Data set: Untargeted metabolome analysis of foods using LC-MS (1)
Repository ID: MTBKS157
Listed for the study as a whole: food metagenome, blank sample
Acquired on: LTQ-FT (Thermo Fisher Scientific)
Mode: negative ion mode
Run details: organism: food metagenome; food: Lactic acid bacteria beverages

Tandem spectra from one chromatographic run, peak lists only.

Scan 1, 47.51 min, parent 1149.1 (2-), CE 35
1026.6  7 | 1038.4  5 | 1056.6  100 | 1193.6  8 | 1205.5  16 | 1223.6  81

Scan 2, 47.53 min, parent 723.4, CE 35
261.2  16 | 424.4  6 | 523.3  13 | 543.5  10 | 617.6  10 | 636.5  9 | 649.5  5 | 693.4  100 |
694.4  7 | 705.4  44

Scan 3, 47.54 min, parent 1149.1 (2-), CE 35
1026.7  7 | 1038.6  11 | 1056.6  100 | 1057.6  22 | 1193.6  7 | 1205.6  10 | 1223.7  81 | 1224.6  21

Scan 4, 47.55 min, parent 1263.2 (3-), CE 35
1206.0  14 | 1210.6  12 | 1220.6  22 | 1233.0  32 | 1234.4  12 | 1237.4  14 | 1238.9  92 | 1243.0  77 |
1247.6  33 | 1248.9  100

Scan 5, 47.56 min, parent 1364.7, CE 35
1094.6  9 | 1173.8  6 | 1174.7  25 | 1192.7  5 | 1330.6  5 | 1347.7  100 | 1348.7  20

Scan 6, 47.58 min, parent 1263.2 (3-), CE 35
1205.8  11 | 1228.3  12 | 1232.9  26 | 1234.1  11 | 1237.0  12 | 1238.4  17 | 1239.1  65 | 1243.0  61 |
1247.6  27 | 1248.9  100

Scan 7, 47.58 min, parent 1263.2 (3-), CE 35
1205.8  12 | 1220.6  19 | 1232.8  20 | 1234.2  13 | 1237.2  13 | 1238.8  64 | 1242.8  64 | 1247.4  30 |
1248.7  100 | 1980.8  21

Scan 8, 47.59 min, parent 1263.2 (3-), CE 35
1220.6  14 | 1233.2  23 | 1234.3  14 | 1237.0  15 | 1238.8  47 | 1239.5  28 | 1242.7  26 | 1243.4  59 |
1247.6  31 | 1249.0  100

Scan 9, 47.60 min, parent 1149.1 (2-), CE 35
1026.6  8 | 1038.5  9 | 1056.5  100 | 1057.6  28 | 1131.5  4 | 1193.6  9 | 1205.6  16 | 1223.6  88 |
1224.7  22

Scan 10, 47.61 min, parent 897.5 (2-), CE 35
875.5  100

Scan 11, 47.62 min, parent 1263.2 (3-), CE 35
1206.0  13 | 1214.7  11 | 1220.6  12 | 1233.0  24 | 1234.5  14 | 1237.0  19 | 1239.0  79 | 1243.0  73 |
1247.7  34 | 1248.9  100

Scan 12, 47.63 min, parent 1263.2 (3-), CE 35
1195.8  12 | 1205.8  16 | 1220.5  22 | 1232.8  31 | 1236.8  15 | 1238.8  84 | 1242.8  90 | 1245.6  10 |
1247.4  28 | 1248.7  100

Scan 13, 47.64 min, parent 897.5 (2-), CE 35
875.5  100

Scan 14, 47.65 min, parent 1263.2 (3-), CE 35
1206.0  25 | 1220.8  37 | 1232.7  26 | 1238.8  65 | 1239.5  77 | 1242.8  49 | 1243.4  81 | 1247.9  50 |
1248.8  100 | 1249.4  65

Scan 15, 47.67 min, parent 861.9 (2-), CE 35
492.4  4 | 504.4  11 | 522.3  79 | 837.9  8 | 844.0  11 | 846.7  5 | 1153.7  19 | 1165.6  16 |
1183.6  100 | 1184.7  8

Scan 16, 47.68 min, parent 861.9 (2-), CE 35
504.3  12 | 522.3  97 | 523.3  15 | 844.6  10 | 1153.6  19 | 1154.6  9 | 1165.6  16 | 1166.7  9 |
1183.6  100 | 1184.7  52

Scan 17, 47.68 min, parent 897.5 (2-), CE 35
875.5  100

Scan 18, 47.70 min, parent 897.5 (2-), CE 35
875.7  100

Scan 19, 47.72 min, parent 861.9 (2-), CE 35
504.4  12 | 522.3  71 | 838.0  5 | 844.1  10 | 1153.6  20 | 1165.6  13 | 1183.6  100 | 1184.7  4

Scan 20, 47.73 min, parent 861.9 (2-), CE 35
504.3  12 | 522.3  88 | 523.4  13 | 844.2  15 | 1153.7  17 | 1154.7  7 | 1165.6  13 | 1166.7  7 |
1183.6  100 | 1184.7  41

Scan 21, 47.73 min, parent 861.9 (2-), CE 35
504.3  13 | 522.3  99 | 523.3  21 | 844.3  14 | 1153.6  12 | 1154.6  10 | 1165.6  11 | 1183.6  100 |
1184.7  60 | 1185.7  14

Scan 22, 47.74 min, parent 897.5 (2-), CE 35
875.8  100

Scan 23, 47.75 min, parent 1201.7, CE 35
573.6  6 | 741.6  5 | 967.7  6 | 1171.7  100 | 1183.6  13

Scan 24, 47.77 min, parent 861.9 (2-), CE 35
504.4  12 | 522.3  71 | 838.1  5 | 844.0  10 | 1153.6  17 | 1165.6  12 | 1183.6  100 | 1184.6  6

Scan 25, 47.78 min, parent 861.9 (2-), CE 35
492.3  6 | 504.3  11 | 522.3  100 | 523.4  13 | 844.1  9 | 1153.7  17 | 1165.6  14 | 1166.6  7 |
1183.6  96 | 1184.6  48

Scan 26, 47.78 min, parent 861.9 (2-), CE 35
504.4  13 | 522.3  100 | 523.3  21 | 844.3  10 | 1153.6  15 | 1154.6  10 | 1165.6  8 | 1183.6  91 |
1184.6  62 | 1185.7  11

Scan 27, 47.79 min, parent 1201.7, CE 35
573.5  7 | 741.5  6 | 799.5  4 | 951.6  5 | 967.7  6 | 1171.8  100 | 1183.6  17

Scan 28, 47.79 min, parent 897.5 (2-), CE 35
875.7  100

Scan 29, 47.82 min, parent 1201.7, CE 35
573.5  7 | 741.5  6 | 967.7  4 | 1171.7  100 | 1183.7  17

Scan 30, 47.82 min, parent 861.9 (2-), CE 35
504.4  14 | 522.3  100 | 523.3  22 | 844.3  11 | 1153.6  14 | 1154.6  10 | 1165.6  11 | 1183.6  96 |
1184.6  59 | 1185.7  16
